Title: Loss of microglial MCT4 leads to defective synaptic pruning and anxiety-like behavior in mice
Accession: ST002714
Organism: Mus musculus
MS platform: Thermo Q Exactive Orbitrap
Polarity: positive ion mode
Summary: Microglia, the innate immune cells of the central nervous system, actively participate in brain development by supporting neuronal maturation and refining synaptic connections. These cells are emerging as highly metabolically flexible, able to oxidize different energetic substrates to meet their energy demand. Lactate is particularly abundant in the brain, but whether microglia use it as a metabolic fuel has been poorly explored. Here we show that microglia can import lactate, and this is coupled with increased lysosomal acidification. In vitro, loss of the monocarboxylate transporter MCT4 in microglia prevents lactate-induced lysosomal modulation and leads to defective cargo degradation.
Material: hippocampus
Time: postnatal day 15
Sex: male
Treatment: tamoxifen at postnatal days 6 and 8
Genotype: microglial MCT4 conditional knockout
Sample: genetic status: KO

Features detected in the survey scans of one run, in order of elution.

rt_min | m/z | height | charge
0.59 | 100.513 | 5.4e4 | -
0.59 | 95.546 | 7.3e5 | -
0.59 | 192.062 | 6.5e5 | 1
0.59 | 169.046 | 5.9e5 | -
0.59 | 185.984 | 5.6e5 | -
0.59 | 265.016 | 5.2e5 | 1
0.59 | 242.000 | 4.9e5 | 1
0.59 | 149.598 | 4.1e5 | -
0.59 | 74.034 | 4.1e5 | -
0.59 | 111.010 | 3.9e5 | -
0.59 | 116.962 | 2.7e5 | -
0.59 | 105.003 | 2.4e5 | -
0.59 | 119.036 | 2.3e5 | -
0.59 | 120.033 | 2.2e5 | -
0.59 | 122.520 | 1.9e5 | -
0.59 | 179.991 | 1.8e5 | -
0.59 | 134.973 | 1.8e5 | -
0.59 | 126.595 | 1.7e5 | -
0.59 | 239.966 | 1.6e5 | -
0.59 | 91.006 | 1.6e5 | -
0.59 | 155.502 | 1.5e5 | -
0.59 | 180.062 | 1.5e5 | -
0.59 | 91.505 | 1.3e5 | -
0.59 | 96.535 | 1.2e5 | -
0.59 | 157.046 | 1.0e5 | -
0.59 | 112.021 | 9.6e4 | -
0.59 | 101.509 | 9.1e4 | -
0.59 | 215.994 | 8.9e4 | -
0.59 | 225.996 | 8.5e4 | -
0.60 | 142.052 | 3.1e5 | -
0.60 | 71.530 | 1.8e5 | -
0.60 | 162.968 | 1.6e5 | -
0.60 | 109.579 | 1.4e5 | -
0.60 | 86.993 | 1.4e5 | -
0.60 | 257.977 | 1.3e5 | -
0.60 | 161.970 | 1.1e5 | -
0.60 | 159.150 | 1.0e5 | -
0.60 | 127.123 | 9.7e4 | -
0.60 | 174.160 | 9.5e4 | -
0.60 | 80.034 | 9.1e4 | -
